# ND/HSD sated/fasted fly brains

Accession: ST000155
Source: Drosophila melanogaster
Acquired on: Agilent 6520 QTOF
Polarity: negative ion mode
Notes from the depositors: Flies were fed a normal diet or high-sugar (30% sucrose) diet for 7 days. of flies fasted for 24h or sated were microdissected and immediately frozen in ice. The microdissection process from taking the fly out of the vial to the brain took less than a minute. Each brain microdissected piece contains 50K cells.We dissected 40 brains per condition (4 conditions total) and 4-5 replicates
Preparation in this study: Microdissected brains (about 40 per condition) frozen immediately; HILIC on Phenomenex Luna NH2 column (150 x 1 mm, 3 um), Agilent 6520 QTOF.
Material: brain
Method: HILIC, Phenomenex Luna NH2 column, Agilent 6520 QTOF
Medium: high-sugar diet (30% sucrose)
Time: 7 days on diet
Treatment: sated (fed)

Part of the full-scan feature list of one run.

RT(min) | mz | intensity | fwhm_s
4.20 | 499.291 | 1.2e3 | 19
4.20 | 199.171 | 6.5e2 | 24
4.22 | 513.165 | 1.3e3 | 17
4.22 | 437.408 | 1.3e3 | 6
4.22 | 268.149 | 6.4e2 | 21
4.24 | 280.168 | 8.8e2 | 22
4.25 | 463.343 | 8.2e2 | 12
4.27 | 660.513 | 7.4e2 | 43
4.27 | 150.937 | 6.4e2 | 24
4.29 | 403.335 | 1.2e3 | 19
4.29 | 120.040 | 8.4e2 | 7
4.30 | 336.899 | 1.5e3 | 34
4.30 | 463.346 | 1.2e3 | 16
4.30 | 383.354 | 9.7e2 | 4
4.30 | 660.518 | 8.3e2 | 13
4.30 | 405.334 | 7.0e2 | 15
4.30 | 112.984 | 6.5e2 | 25
4.32 | 254.958 | 6.6e2 | 29
4.34 | 500.151 | 1.9e3 | 19
4.34 | 577.125 | 9.2e2 | 19
4.34 | 242.079 | 6.7e2 | 13
4.35 | 256.237 | 6.5e2 | 16
4.37 | 477.163 | 1.2e3 | 20
4.39 | 210.921 | 1.3e3 | 24
4.39 | 501.148 | 1.1e3 | 23
4.39 | 176.980 | 8.1e2 | 13
4.40 | 365.342 | 1.7e3 | 17
4.40 | 983.988 | 1.4e3 | 17
4.40 | 138.939 | 8.5e2 | 44
4.40 | 1042.049 | 8.5e2 | 11
4.42 | 409.378 | 1.3e3 | 9
4.42 | 227.203 | 8.5e2 | 16
4.42 | 176.928 | 7.5e2 | 36
4.42 | 718.528 | 6.4e2 | 18
4.45 | 194.939 | 1.6e3 | 24
4.45 | 409.371 | 1.1e3 | 14
4.47 | 285.102 | 1.6e3 | 7
4.47 | 477.168 | 1.5e3 | 9
4.47 | 487.131 | 1.3e3 | 19
4.47 | 354.342 | 9.3e2 | 21
4.49 | 250.148 | 9.0e2 | 8
4.50 | 717.530 | 1.4e3 | 9
4.52 | 435.315 | 1.5e3 | 17
4.52 | 563.115 | 9.1e2 | 10
4.52 | 177.039 | 8.1e2 | 9
4.52 | 397.224 | 6.4e2 | 11
4.52 | 379.088 | 6.3e2 | 9
4.52 | 352.858 | 6.3e2 | 17
4.52 | 807.989 | 6.3e2 | 15
4.54 | 353.204 | 9.9e2 | 11
4.55 | 292.891 | 9.3e2 | 26
4.57 | 472.118 | 1.2e3 | 18
4.57 | 563.108 | 1.0e3 | 20
4.59 | 717.525 | 1.4e3 | 32
4.59 | 205.160 | 1.0e3 | 39
4.59 | 513.294 | 6.7e2 | 16
4.59 | 390.266 | 6.5e2 | 24
4.60 | 177.041 | 9.3e2 | 7
4.60 | 983.996 | 8.3e2 | 25
4.60 | 131.088 | 6.6e2 | 18
4.62 | 689.554 | 7.4e2 | 25
4.62 | 254.907 | 6.6e2 | 12
4.64 | 451.134 | 7.7e2 | 26
4.65 | 639.269 | 8.0e2 | 7
4.65 | 176.931 | 6.6e2 | 16
4.67 | 174.954 | 1.3e3 | 38
4.67 | 473.117 | 6.4e2 | 16
4.69 | 339.200 | 1.4e3 | 10
4.69 | 337.310 | 1.4e3 | 20
4.69 | 309.168 | 8.5e2 | 6
4.69 | 393.368 | 7.8e2 | 10
4.72 | 208.070 | 1.4e3 | 85
4.74 | 210.921 | 1.4e3 | 17
4.74 | 323.171 | 1.2e3 | 23
4.75 | 689.544 | 6.5e2 | 10
4.77 | 177.039 | 7.3e2 | 14
4.77 | 549.093 | 6.9e2 | 22
4.80 | 712.491 | 1.2e3 | 24
4.80 | 288.910 | 9.4e2 | 30
4.80 | 378.088 | 7.7e2 | 13
4.80 | 199.169 | 7.7e2 | 43
4.82 | 321.207 | 6.7e2 | 11
4.82 | 176.928 | 6.6e2 | 13
4.84 | 249.027 | 1.0e3 | 24
4.84 | 283.139 | 1.0e3 | 18
4.85 | 386.245 | 7.4e2 | 6
4.85 | 718.532 | 6.4e2 | 19
4.87 | 94.981 | 6.3e2 | 23
4.89 | 210.921 | 1.8e3 | 44
4.90 | 233.046 | 1.1e3 | 59
4.90 | 307.264 | 8.1e2 | 15
4.90 | 129.092 | 7.2e2 | 12
4.92 | 365.266 | 1.9e3 | 7
4.92 | 258.921 | 1.6e3 | 163
4.92 | 155.946 | 1.3e3 | 50
4.92 | 176.982 | 1.2e3 | 79
4.92 | 157.036 | 1.0e3 | 30
4.92 | 367.244 | 9.6e2 | 27
4.92 | 280.986 | 6.6e2 | 15
4.92 | 233.922 | 6.3e2 | 28
